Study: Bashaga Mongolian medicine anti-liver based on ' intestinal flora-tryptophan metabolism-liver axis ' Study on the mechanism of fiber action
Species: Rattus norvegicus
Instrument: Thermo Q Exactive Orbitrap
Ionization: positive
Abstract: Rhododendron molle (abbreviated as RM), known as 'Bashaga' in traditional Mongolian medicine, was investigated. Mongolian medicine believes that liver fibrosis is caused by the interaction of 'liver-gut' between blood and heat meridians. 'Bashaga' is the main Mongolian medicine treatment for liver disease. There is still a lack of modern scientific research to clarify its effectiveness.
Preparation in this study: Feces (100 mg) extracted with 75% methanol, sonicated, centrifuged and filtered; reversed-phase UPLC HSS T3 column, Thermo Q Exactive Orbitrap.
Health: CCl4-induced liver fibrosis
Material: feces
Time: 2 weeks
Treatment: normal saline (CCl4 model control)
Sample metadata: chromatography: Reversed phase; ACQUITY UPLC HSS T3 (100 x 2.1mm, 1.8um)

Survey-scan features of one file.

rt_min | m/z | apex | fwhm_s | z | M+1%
9.45 | 605.4231 | 8.3e5 | 8 | 1 | 38
9.45 | 481.3658 | 6.7e5 | 32 | - | -
9.45 | 583.4416 | 3.9e5 | 10 | - | -
9.45 | 185.9890 | 1.5e5 | 25 | - | -
9.48 | 269.2840 | 1.8e6 | 8 | - | -
9.48 | 455.3521 | 1.7e6 | 8 | - | -
9.48 | 237.2214 | 1.5e6 | 8 | - | -
9.48 | 658.4732 | 1.2e6 | 10 | - | -
9.48 | 561.3975 | 9.5e5 | 8 | - | -
9.48 | 388.2226 | 9.3e5 | 25 | 2 | 50
9.48 | 219.2109 | 6.9e5 | 12 | - | -
9.48 | 437.3628 | 5.5e5 | 8 | - | -
9.48 | 539.4154 | 5.0e5 | 6 | - | -
9.48 | 775.4378 | 4.2e5 | 28 | - | -
9.48 | 397.3107 | 3.6e5 | 6 | - | -
9.48 | 453.2614 | 2.4e5 | 10 | - | -
9.48 | 336.2382 | 1.6e5 | 17 | - | -
9.48 | 326.3781 | 1.4e5 | 10 | - | -
9.48 | 214.2531 | 1.3e5 | 10 | - | -
9.52 | 517.3716 | 9.4e5 | 8 | - | -
9.52 | 391.3207 | 8.8e5 | 8 | - | -
9.52 | 353.2667 | 5.0e5 | 17 | - | -
9.52 | 130.1542 | 3.9e5 | 47 | - | -
9.52 | 336.3260 | 3.6e5 | 8 | - | -
9.52 | 439.3201 | 3.6e5 | 19 | - | -
9.52 | 403.2843 | 3.5e5 | 10 | - | -
9.52 | 797.4184 | 2.4e5 | 17 | - | -
9.52 | 891.5203 | 2.0e5 | 28 | - | -
9.52 | 514.3224 | 1.6e5 | 10 | - | -
9.55 | 614.4474 | 1.4e6 | 11 | 1 | 34
9.55 | 461.2881 | 5.7e5 | 51 | 2 | 58
9.55 | 228.2325 | 2.4e5 | 15 | - | -
9.55 | 417.3367 | 1.7e5 | 8 | - | -
9.55 | 199.9881 | 1.1e5 | 13 | - | -
9.59 | 473.3454 | 9.1e5 | 11 | - | -
9.59 | 570.3861 | 2.9e5 | 13 | - | -
9.59 | 556.5300 | 2.7e5 | 19 | - | -
9.59 | 401.3418 | 2.5e5 | 8 | - | -
9.59 | 924.1048 | 2.2e5 | 21 | - | -
9.59 | 109.5158 | 1.2e5 | 19 | - | -
9.62 | 385.2928 | 1.6e6 | 15 | - | -
9.62 | 429.3192 | 1.4e6 | 9 | - | -
9.62 | 363.3109 | 1.3e6 | 13 | - | -
9.62 | 380.3372 | 1.1e6 | 9 | - | -
9.62 | 441.2981 | 1.0e6 | 11 | - | -
9.62 | 495.3085 | 1.0e6 | 11 | - | -
9.62 | 382.2441 | 8.4e5 | 7 | - | -
9.62 | 455.3148 | 7.0e5 | 11 | - | -
9.62 | 902.6005 | 6.4e5 | 9 | - | -
9.62 | 297.2409 | 5.6e5 | 15 | - | -
9.62 | 442.3013 | 5.3e5 | 15 | - | -
9.62 | 879.5752 | 4.5e5 | 21 | 2 | 93
9.62 | 858.0646 | 3.8e5 | 21 | 2 | 154
9.62 | 425.3423 | 3.8e5 | 23 | - | -
9.62 | 901.5898 | 3.6e5 | 19 | - | -
9.62 | 838.0271 | 3.3e5 | 21 | - | -
9.62 | 368.4253 | 3.0e5 | 43 | - | -
9.62 | 282.2791 | 2.9e5 | 19 | - | -
9.62 | 419.3523 | 2.7e5 | 19 | - | -
9.62 | 247.1668 | 1.9e5 | 58 | - | -
9.62 | 454.2931 | 1.6e5 | 13 | - | -
9.62 | 324.2019 | 1.6e5 | 19 | - | -
9.66 | 303.2320 | 1.6e6 | 9 | - | -
9.66 | 225.6189 | 1.6e6 | 7 | - | -
9.66 | 341.2665 | 1.4e6 | 9 | - | -
9.66 | 227.6167 | 1.3e6 | 9 | - | -
9.66 | 322.2739 | 8.9e5 | 9 | - | -
9.66 | 265.2526 | 5.1e5 | 11 | - | -
9.66 | 379.2844 | 4.7e5 | 9 | - | -
9.66 | 689.4537 | 3.3e5 | 22 | 3 | 72
9.66 | 863.5266 | 2.4e5 | 36 | - | -
9.66 | 256.3000 | 2.2e5 | 13 | - | -
9.70 | 835.5494 | 5.3e5 | 21 | 2 | 111
9.70 | 660.1034 | 5.3e5 | 30 | - | -
9.70 | 645.0932 | 5.2e5 | 24 | - | -
9.70 | 816.0136 | 3.9e5 | 19 | 2 | 92
9.70 | 415.3209 | 3.8e5 | 17 | - | -
9.70 | 645.7615 | 3.2e5 | 30 | - | -
9.70 | 860.0388 | 3.0e5 | 26 | 2 | 132
9.70 | 411.2875 | 3.0e5 | 13 | - | -
9.70 | 389.2486 | 2.0e5 | 32 | - | -
9.70 | 131.1652 | 1.9e5 | 26 | - | -
9.70 | 703.7947 | 1.8e5 | 13 | 3 | 134
9.73 | 497.3241 | 1.7e6 | 47 | 1 | 36
9.73 | 421.3103 | 9.4e5 | 9 | - | -
9.73 | 936.6104 | 7.8e5 | 19 | 2 | 86
9.73 | 133.1014 | 6.6e5 | 11 | - | -
9.73 | 770.0121 | 6.0e5 | 17 | 2 | 62
9.73 | 813.5359 | 5.9e5 | 24 | 2 | 86
9.73 | 791.5235 | 5.9e5 | 22 | 2 | 83
9.73 | 959.1253 | 5.3e5 | 22 | - | -
9.73 | 857.5628 | 4.9e5 | 21 | - | -
9.73 | 429.3730 | 3.1e5 | 41 | - | -
9.73 | 676.0961 | 2.7e5 | 24 | 3 | 120
9.73 | 123.1171 | 2.4e5 | 24 | - | -
9.73 | 706.4504 | 2.4e5 | 15 | - | -
9.77 | 313.2527 | 1.9e6 | 9 | - | -
9.77 | 457.3678 | 1.8e6 | 9 | - | -
9.77 | 203.1797 | 1.7e6 | 9 | - | -
9.77 | 417.2436 | 1.5e6 | 28 | 2 | 48
9.77 | 403.3363 | 1.4e6 | 9 | - | -
9.77 | 201.1639 | 1.3e6 | 9 | - | -
9.77 | 195.1747 | 1.2e6 | 9 | - | -
9.77 | 273.2213 | 1.1e6 | 9 | - | -
9.77 | 189.1640 | 1.1e6 | 9 | - | -
9.77 | 231.1745 | 1.0e6 | 9 | - | -
9.77 | 175.1484 | 9.3e5 | 13 | - | -
9.77 | 149.1327 | 9.3e5 | 13 | - | -
9.77 | 215.1796 | 9.0e5 | 9 | - | -
9.77 | 205.1589 | 9.0e5 | 9 | - | -
9.77 | 177.1640 | 7.8e5 | 9 | - | -
9.77 | 631.4546 | 6.3e5 | 15 | - | -
9.77 | 217.1955 | 6.3e5 | 9 | - | -
9.77 | 161.1326 | 5.8e5 | 22 | - | -
9.77 | 135.1170 | 5.1e5 | 24 | - | -
9.77 | 357.2791 | 4.9e5 | 11 | - | -
9.77 | 147.1170 | 4.8e5 | 17 | - | -
9.77 | 519.3062 | 4.0e5 | 45 | - | -
9.77 | 121.1016 | 3.9e5 | 22 | - | -
9.77 | 109.1017 | 3.5e5 | 26 | - | -
9.77 | 674.4447 | 3.4e5 | 22 | 3 | 136
9.77 | 119.0860 | 3.3e5 | 9 | - | -
9.77 | 689.1194 | 2.9e5 | 15 | - | -
9.77 | 981.1368 | 2.8e5 | 17 | - | -
9.77 | 629.4381 | 2.7e5 | 11 | - | -
9.77 | 659.4474 | 2.3e5 | 19 | - | -
9.80 | 337.1472 | 9.8e5 | 9 | - | -
9.80 | 487.3244 | 9.2e5 | 11 | - | -
9.80 | 663.4807 | 8.3e5 | 11 | - | -
9.80 | 132.0354 | 6.2e5 | 36 | - | -
9.80 | 917.0749 | 6.1e5 | 19 | 2 | 87
9.80 | 495.3445 | 6.1e5 | 11 | - | -
9.80 | 794.0016 | 3.9e5 | 19 | 2 | 87
9.80 | 261.2215 | 3.9e5 | 9 | - | -
9.80 | 833.4792 | 3.8e5 | 37 | 1 | 63
9.80 | 295.2270 | 3.7e5 | 28 | - | -
9.80 | 919.5512 | 3.7e5 | 15 | - | -
9.80 | 661.4218 | 3.5e5 | 22 | 3 | 120
9.80 | 703.4714 | 3.2e5 | 22 | - | -
9.84 | 443.2980 | 1.5e6 | 9 | - | -
9.84 | 267.2684 | 1.3e6 | 9 | - | -
9.84 | 633.4704 | 1.2e6 | 9 | - | -
9.84 | 873.0476 | 1.1e6 | 24 | 2 | 83
9.84 | 285.2789 | 7.1e5 | 11 | - | -
9.84 | 517.3539 | 5.3e5 | 6 | - | -
9.84 | 958.6227 | 4.9e5 | 19 | 1 | 50
9.84 | 769.5105 | 4.9e5 | 22 | - | -
9.84 | 875.5251 | 4.7e5 | 22 | 2 | 85
9.84 | 854.0134 | 4.7e5 | 30 | - | -
9.84 | 659.7689 | 4.2e5 | 26 | - | -
9.84 | 771.9878 | 4.2e5 | 22 | 2 | 86
9.84 | 939.0865 | 4.1e5 | 19 | 2 | 98
9.84 | 896.0648 | 4.0e5 | 28 | - | -
9.84 | 725.4842 | 3.7e5 | 30 | 2 | 64
9.84 | 961.1005 | 3.3e5 | 15 | - | -
9.84 | 727.9614 | 3.1e5 | 22 | 2 | 79
9.84 | 519.8318 | 2.8e5 | 13 | - | -
9.87 | 427.3036 | 1.7e6 | 9 | - | -
9.87 | 851.5368 | 1.1e6 | 22 | - | -
9.87 | 914.5972 | 9.4e5 | 24 | 2 | 93
9.87 | 226.6191 | 9.3e5 | 9 | - | -
9.87 | 374.3033 | 6.5e5 | 9 | - | -
9.87 | 645.4271 | 6.4e5 | 26 | - | -
9.87 | 617.3944 | 4.8e5 | 26 | - | -
9.87 | 352.3210 | 4.8e5 | 15 | - | -
9.87 | 897.5386 | 4.7e5 | 24 | 2 | 86
9.87 | 747.4972 | 4.6e5 | 22 | 2 | 81
9.87 | 630.7525 | 4.2e5 | 32 | - | -
9.87 | 749.9748 | 4.0e5 | 22 | 2 | 68
9.87 | 325.9373 | 2.7e5 | 28 | - | -
9.87 | 705.9493 | 2.2e5 | 15 | - | -
9.91 | 277.2164 | 2.0e6 | 11 | - | -
9.91 | 291.2320 | 1.4e6 | 9 | - | -
9.91 | 892.5839 | 1.2e6 | 22 | 2 | 107
9.91 | 441.3744 | 6.0e5 | 15 | - | -
9.91 | 165.0913 | 4.9e5 | 13 | - | -
9.91 | 646.7450 | 4.3e5 | 28 | 3 | 125
9.91 | 616.0774 | 3.0e5 | 13 | - | -
9.91 | 916.1003 | 2.4e5 | 19 | - | -
9.91 | 399.3258 | 2.4e5 | 9 | - | -
9.91 | 634.0558 | 2.3e5 | 15 | - | -
9.91 | 830.5257 | 2.2e5 | 19 | - | -
9.95 | 399.2719 | 1.7e6 | 11 | 1 | 20
9.95 | 870.5705 | 1.5e6 | 28 | 2 | 101
9.95 | 367.2821 | 8.3e5 | 9 | - | -
9.95 | 895.0616 | 8.1e5 | 24 | 2 | 91
9.95 | 381.3515 | 7.9e5 | 22 | 1 | 29
9.95 | 632.0692 | 6.0e5 | 28 | 3 | 80
9.95 | 423.3260 | 5.3e5 | 11 | - | -
9.95 | 961.6013 | 1.8e5 | 22 | - | -
9.98 | 851.0345 | 1.2e6 | 22 | 1 | 53
9.98 | 807.0086 | 1.1e6 | 26 | 2 | 89
9.98 | 455.3507 | 8.9e5 | 11 | - | -
9.98 | 497.3599 | 7.2e5 | 9 | 1 | 50
9.98 | 831.4985 | 6.8e5 | 26 | 2 | 61
9.98 | 853.5118 | 5.1e5 | 24 | - | -
9.98 | 191.1068 | 4.6e5 | 13 | - | -
9.98 | 874.0521 | 4.5e5 | 24 | - | -
9.98 | 602.7198 | 3.8e5 | 13 | 3 | 96
9.98 | 211.1695 | 3.7e5 | 13 | - | -
9.98 | 165.1276 | 3.6e5 | 17 | - | -
9.98 | 383.3309 | 3.3e5 | 24 | - | -
9.98 | 393.2859 | 3.2e5 | 51 | - | -
9.98 | 157.1225 | 2.8e5 | 13 | - | -
9.98 | 604.3697 | 2.2e5 | 11 | - | -
10.02 | 826.5443 | 1.8e6 | 22 | 2 | 88
10.02 | 848.5572 | 1.7e6 | 22 | 2 | 80
10.02 | 804.5312 | 1.6e6 | 28 | 2 | 97
10.02 | 829.0218 | 1.5e6 | 24 | 2 | 71
10.02 | 314.3055 | 9.9e5 | 7 | - | -
10.02 | 809.4857 | 8.0e5 | 13 | 2 | 68
10.02 | 284.9109 | 7.9e5 | 83 | - | -
10.02 | 199.1695 | 6.6e5 | 9 | - | -
10.02 | 787.4731 | 6.4e5 | 26 | 2 | 76
10.02 | 765.4599 | 5.7e5 | 21 | - | -
10.02 | 193.1590 | 5.7e5 | 26 | - | -
10.02 | 181.1589 | 5.6e5 | 15 | - | -
10.02 | 225.1852 | 5.1e5 | 13 | - | -
10.02 | 179.1433 | 4.9e5 | 15 | - | -
10.02 | 167.1432 | 4.7e5 | 13 | - | -
10.02 | 185.1540 | 4.5e5 | 13 | - | -
10.02 | 891.5209 | 3.6e5 | 26 | - | -
10.02 | 197.1537 | 3.2e5 | 13 | - | -
10.02 | 465.8209 | 3.0e5 | 15 | - | -
10.02 | 286.9065 | 2.9e5 | 72 | - | -
10.02 | 490.8113 | 2.2e5 | 43 | - | -
10.02 | 221.2265 | 2.2e5 | 11 | - | -
10.02 | 331.2068 | 2.2e5 | 15 | - | -
10.02 | 774.0052 | 2.2e5 | 15 | - | -
10.02 | 316.1834 | 2.0e5 | 34 | - | -
10.05 | 760.5049 | 1.6e6 | 26 | - | -
10.05 | 782.5178 | 1.5e6 | 28 | 1 | 46
10.05 | 350.2903 | 1.4e6 | 9 | - | -
10.05 | 355.2455 | 1.3e6 | 11 | - | -
10.05 | 784.9953 | 1.2e6 | 26 | 2 | 87
10.05 | 200.2277 | 1.2e6 | 58 | - | -
10.05 | 294.2793 | 1.1e6 | 11 | - | -
10.05 | 123.0794 | 5.4e5 | 19 | - | -
10.05 | 739.4958 | 4.7e5 | 34 | - | -
10.05 | 282.9105 | 3.2e5 | 111 | - | -
10.09 | 446.2644 | 1.7e6 | 30 | 2 | 44
10.09 | 409.3469 | 8.9e5 | 9 | - | -
10.09 | 427.3574 | 8.4e5 | 11 | - | -
10.09 | 380.3157 | 6.9e5 | 9 | - | -
10.09 | 142.9837 | 4.5e5 | 13 | - | -
10.09 | 309.2789 | 3.5e5 | 11 | - | -
10.09 | 788.4767 | 2.0e5 | 22 | - | -
10.09 | 165.1137 | 1.4e5 | 13 | - | -
10.09 | 354.1912 | 1.3e5 | 13 | - | -
10.13 | 336.2897 | 1.0e6 | 9 | - | -
10.13 | 443.3519 | 8.0e5 | 9 | - | -
10.16 | 121.0236 | 6.8e5 | 45 | - | -
10.16 | 397.3468 | 5.5e5 | 13 | - | -
10.16 | 765.9619 | 3.6e5 | 28 | - | -
10.16 | 100.0145 | 2.8e5 | 32 | - | -
10.20 | 481.3655 | 1.9e6 | 10 | - | -
10.20 | 140.9914 | 1.6e6 | 55 | - | -
10.20 | 783.0197 | 1.4e6 | 30 | - | -
10.20 | 761.0063 | 1.1e6 | 32 | 2 | 63
10.20 | 762.9827 | 1.1e6 | 30 | 2 | 91
10.20 | 694.4652 | 9.6e5 | 13 | 2 | 71
10.20 | 718.9568 | 8.3e5 | 23 | 2 | 75
10.20 | 369.3517 | 7.4e5 | 26 | 1 | 37
10.20 | 469.3292 | 7.2e5 | 8 | 1 | 26
10.20 | 596.4003 | 6.8e5 | 11 | - | -
10.20 | 431.3522 | 6.5e5 | 45 | - | -
10.20 | 696.9433 | 6.1e5 | 23 | 2 | 76
10.20 | 303.2320 | 5.2e5 | 6 | - | -
10.20 | 743.4467 | 4.3e5 | 26 | 2 | 85
10.20 | 429.3364 | 4.2e5 | 13 | - | -
10.20 | 598.8780 | 4.2e5 | 6 | - | -
10.20 | 208.0154 | 2.6e5 | 32 | - | -
10.20 | 111.0162 | 2.5e5 | 17 | - | -
10.20 | 618.4129 | 2.5e5 | 8 | - | -
10.20 | 109.5157 | 2.3e5 | 15 | - | -
10.20 | 157.9886 | 2.3e5 | 21 | - | -
10.23 | 209.0131 | 1.8e6 | 53 | - | -
10.23 | 165.9831 | 1.7e6 | 47 | - | -
10.23 | 740.9694 | 1.4e6 | 19 | 2 | 74
10.23 | 716.4785 | 1.4e6 | 23 | 2 | 69
10.23 | 158.9863 | 1.3e6 | 55 | - | -
10.23 | 574.3878 | 1.3e6 | 8 | 2 | 63
10.23 | 738.4912 | 1.1e6 | 32 | 2 | 93
10.23 | 309.2423 | 9.9e5 | 8 | - | -
10.23 | 393.2994 | 9.6e5 | 8 | - | -
10.23 | 378.3345 | 7.4e5 | 8 | - | -
10.23 | 142.9837 | 5.6e5 | 15 | - | -
10.23 | 650.4398 | 5.3e5 | 8 | - | -
10.23 | 672.4533 | 4.4e5 | 30 | 2 | 95
10.23 | 670.3639 | 3.0e5 | 64 | - | -
10.23 | 721.4333 | 3.0e5 | 19 | 2 | 98
10.23 | 243.0025 | 2.8e5 | 8 | - | -
10.23 | 775.4372 | 2.6e5 | 19 | - | -
10.23 | 699.4211 | 2.5e5 | 17 | - | -
10.23 | 716.4437 | 2.3e5 | 21 | - | -
10.27 | 552.3744 | 1.2e6 | 10 | 2 | 44
10.27 | 114.0170 | 8.1e5 | 38 | - | -
10.27 | 112.5184 | 7.3e5 | 36 | - | -
10.27 | 113.5188 | 4.0e5 | 34 | - | -
10.27 | 167.9863 | 2.8e5 | 36 | - | -
10.27 | 145.9857 | 2.2e5 | 19 | - | -
10.27 | 184.0136 | 2.0e5 | 21 | - | -
10.27 | 528.3183 | 1.2e5 | 17 | - | -
10.30 | 405.3517 | 1.8e6 | 10 | - | -
10.30 | 426.3128 | 1.8e6 | 6 | - | -
10.30 | 313.2737 | 1.6e6 | 8 | - | -
10.30 | 217.1953 | 1.6e6 | 6 | - | -
10.30 | 132.0353 | 1.3e6 | 21 | - | -
10.30 | 723.3874 | 1.0e6 | 9 | 1 | 57
10.30 | 127.0393 | 9.7e5 | 6 | - | -
10.30 | 532.8393 | 8.8e5 | 17 | - | -
10.30 | 530.3618 | 8.3e5 | 8 | 1 | 28
10.30 | 115.9645 | 8.0e5 | 53 | - | -
10.30 | 554.8523 | 6.0e5 | 17 | - | -
10.30 | 463.2819 | 5.3e5 | 10 | - | -
10.30 | 110.0163 | 5.0e5 | 10 | - | -
10.30 | 133.0333 | 4.9e5 | 45 | - | -
10.30 | 674.9301 | 4.7e5 | 23 | - | -
10.30 | 145.9807 | 4.2e5 | 51 | - | -
10.30 | 177.1640 | 4.1e5 | 9 | - | -
10.30 | 175.1483 | 4.0e5 | 11 | - | -
10.30 | 203.1797 | 3.7e5 | 13 | - | -
10.30 | 191.1066 | 3.5e5 | 10 | - | -
10.30 | 229.2722 | 3.2e5 | 17 | - | -
10.30 | 464.2852 | 3.2e5 | 9 | - | -
10.30 | 120.0153 | 2.9e5 | 19 | - | -
10.30 | 470.2753 | 2.6e5 | 32 | - | -
10.30 | 130.5219 | 2.5e5 | 15 | - | -
10.30 | 591.3355 | 1.7e5 | 15 | - | -
10.30 | 126.0664 | 1.6e5 | 15 | - | -
10.34 | 279.2320 | 2.0e6 | 13 | 1 | 26
10.34 | 540.5354 | 1.9e6 | 11 | - | -
10.34 | 100.5105 | 1.4e6 | 43 | - | -
10.34 | 475.2856 | 1.3e6 | 28 | 2 | 65
10.34 | 508.3486 | 6.9e5 | 9 | - | -
10.34 | 130.1541 | 6.6e5 | 51 | - | -
10.34 | 140.9856 | 5.2e5 | 58 | - | -
10.34 | 185.0077 | 5.0e5 | 38 | - | -
10.34 | 203.9713 | 4.2e5 | 81 | - | -
10.34 | 679.5382 | 4.2e5 | 34 | - | -
10.34 | 490.3092 | 3.7e5 | 51 | - | -
10.34 | 116.1438 | 2.5e5 | 23 | - | -
10.34 | 100.0116 | 2.5e5 | 21 | - | -
10.34 | 122.9642 | 2.4e5 | 19 | - | -
10.34 | 395.3675 | 2.1e5 | 15 | - | -
10.37 | 120.0259 | 1.7e6 | 70 | - | -
10.37 | 429.3195 | 9.9e5 | 9 | - | -
10.37 | 443.3518 | 9.7e5 | 9 | - | -
10.37 | 359.1671 | 9.6e5 | 9 | - | -
10.37 | 314.3053 | 9.3e5 | 13 | - | -
10.37 | 153.9935 | 8.8e5 | 49 | - | -
10.37 | 915.5645 | 7.8e5 | 6 | - | -
10.37 | 954.6359 | 7.6e5 | 15 | 1 | 63
10.37 | 391.3207 | 7.2e5 | 6 | - | -
10.37 | 165.9910 | 6.7e5 | 49 | - | -
10.37 | 108.5180 | 4.5e5 | 28 | - | -
10.37 | 166.9910 | 4.1e5 | 43 | - | -
10.37 | 100.9571 | 3.7e5 | 32 | - | -
10.37 | 112.9672 | 3.3e5 | 28 | - | -
10.37 | 120.5276 | 2.7e5 | 17 | - | -
10.37 | 140.9514 | 2.4e5 | 28 | - | -
10.37 | 166.0978 | 1.2e5 | 21 | - | -
10.41 | 910.6092 | 9.3e5 | 11 | 1 | 68
10.41 | 111.9688 | 6.3e5 | 19 | - | -
10.41 | 871.5386 | 5.6e5 | 9 | - | -
10.41 | 481.2930 | 3.6e5 | 13 | - | -
10.41 | 195.9938 | 3.1e5 | 43 | - | -
10.44 | 112.5201 | 1.8e6 | 30 | - | -
10.44 | 394.3316 | 1.6e6 | 11 | 1 | 29
10.44 | 111.5194 | 1.6e6 | 32 | - | -
10.44 | 110.5190 | 1.1e6 | 19 | - | -
10.44 | 110.5207 | 7.2e5 | 51 | - | -
10.44 | 133.5302 | 6.8e5 | 55 | - | -
10.44 | 587.4243 | 6.7e5 | 11 | - | -
10.44 | 866.5829 | 6.7e5 | 9 | 1 | 48
10.44 | 109.5245 | 4.9e5 | 19 | - | -
10.44 | 181.9885 | 4.5e5 | 24 | - | -
10.44 | 117.9599 | 4.0e5 | 43 | - | -
10.44 | 101.5093 | 3.9e5 | 49 | - | -
10.44 | 108.0234 | 3.7e5 | 13 | - | -
10.44 | 211.0106 | 3.3e5 | 34 | - | -
10.44 | 150.0269 | 2.4e5 | 15 | - | -
10.44 | 224.9883 | 2.2e5 | 28 | - | -
10.48 | 393.3517 | 1.3e6 | 9 | - | -
10.48 | 141.9587 | 1.3e6 | 45 | - | -
10.48 | 565.4109 | 1.2e6 | 9 | 2 | 62
10.48 | 130.5335 | 1.1e6 | 51 | - | -
10.48 | 178.9909 | 8.2e5 | 42 | - | -
10.48 | 473.3632 | 8.1e5 | 6 | - | -
10.48 | 778.5308 | 6.1e5 | 11 | - | -
10.48 | 822.5573 | 6.0e5 | 13 | 1 | 49
10.48 | 142.9838 | 5.6e5 | 34 | - | -
10.48 | 827.5124 | 4.9e5 | 17 | - | -
10.48 | 331.2065 | 4.8e5 | 11 | - | -
10.48 | 783.4862 | 4.7e5 | 13 | - | -
10.48 | 189.1639 | 4.5e5 | 15 | - | -
10.48 | 354.9321 | 3.8e5 | 30 | - | -
10.48 | 188.9789 | 3.3e5 | 19 | - | -
10.48 | 111.0166 | 3.1e5 | 15 | - | -
10.48 | 195.0094 | 2.8e5 | 23 | - | -
